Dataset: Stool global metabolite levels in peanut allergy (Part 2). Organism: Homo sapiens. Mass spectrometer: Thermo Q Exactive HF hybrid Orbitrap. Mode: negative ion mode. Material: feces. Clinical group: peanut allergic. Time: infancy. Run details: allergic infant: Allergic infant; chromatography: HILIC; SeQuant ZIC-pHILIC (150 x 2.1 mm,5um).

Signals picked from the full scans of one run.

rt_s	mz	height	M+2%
576	124.9908	9.8e4	-
576	216.1238	9.8e4	-
576	259.0458	9.8e4	-
576	101.0599	7.3e4	-
576	175.0719	7.1e4	-
576	295.0842	6.3e4	-
576	205.0826	5.3e4	-
578	295.1032	2.0e5	-
578	90.9702	1.3e5	-
578	135.0013	8.3e4	-
578	100.0393	8.0e4	-
578	127.0394	7.3e4	-
578	337.0948	7.1e4	-
578	473.1510	6.3e4	-
578	191.0345	6.0e4	-
578	320.9921	5.7e4	-
578	128.0346	4.7e4	-
578	442.1566	4.1e4	-
579	229.0462	2.4e5	-
579	101.0234	1.8e5	-
579	236.0773	8.8e4	-
579	305.0514	8.1e4	-
579	86.0361	6.2e4	-
579	212.0560	5.4e4	-
579	113.0348	5.4e4	-
579	94.9961	4.3e4	-
579	72.9918	4.1e4	-
580	127.0757	1.6e5	-
580	87.0441	1.6e5	-
580	258.0618	1.3e5	-
580	164.9998	1.1e5	-
580	415.1094	9.7e4	-
580	261.0880	8.4e4	-
580	71.0127	8.2e4	-
580	128.0710	7.7e4	-
580	399.1143	6.3e4	-
580	321.0635	6.0e4	-
580	461.1512	5.9e4	-
580	272.0539	4.9e4	-
580	468.1348	4.4e4	-
580	277.0926	4.4e4	-
580	91.0389	4.3e4	-
580	340.1036	4.3e4	-
580	308.0989	4.2e4	-
582	122.0239	2.8e5	-
582	173.0815	2.6e5	-
582	85.0284	1.5e5	-
582	233.1027	1.2e5	-
582	135.0001	1.0e5	-
582	90.0266	6.4e4	-
582	254.0782	5.8e4	-
582	117.0185	5.5e4	-
582	166.9567	4.7e4	-
582	316.1513	4.5e4	-
582	375.0933	4.5e4	-
582	129.0549	4.4e4	-
582	127.0393	4.2e4	-
584	176.9967	2.8e5	-
584	277.0564	1.4e5	-
584	240.0357	8.8e4	-
584	289.1406	7.9e4	-
584	363.0743	7.1e4	-
584	223.0818	6.6e4	-
584	74.9896	5.7e4	-
584	365.0704	4.8e4	-
584	128.0347	4.5e4	-
584	99.0077	4.1e4	-
585	167.0202	2.2e5	-
585	119.0341	1.7e5	-
585	115.0393	1.0e5	-
585	350.0770	1.0e5	-
585	325.1136	9.4e4	-
585	274.0931	9.4e4	-
585	113.0236	9.4e4	-
585	117.0549	9.1e4	-
585	72.9920	9.1e4	-
585	309.0632	8.3e4	-
585	189.0400	8.2e4	-
585	195.0870	6.1e4	-
585	333.0688	6.0e4	-
585	235.1701	5.9e4	-
585	305.0781	5.5e4	-
585	287.0343	5.4e4	-
585	91.0386	5.1e4	-
585	343.2026	5.0e4	-
585	174.9855	4.8e4	-
585	177.6003	4.5e4	-
587	129.0185	3.0e5	-
587	323.0374	2.9e5	-
587	152.9952	2.5e5	-
587	294.0913	2.5e5	-
587	369.1035	2.0e5	-
587	199.0217	1.4e5	-
587	228.0623	1.0e5	-
587	87.0076	1.0e5	-
587	142.0503	9.7e4	-
587	301.0775	9.4e4	-
587	258.1824	8.3e4	-
587	306.1194	7.7e4	-
587	315.0707	6.5e4	-
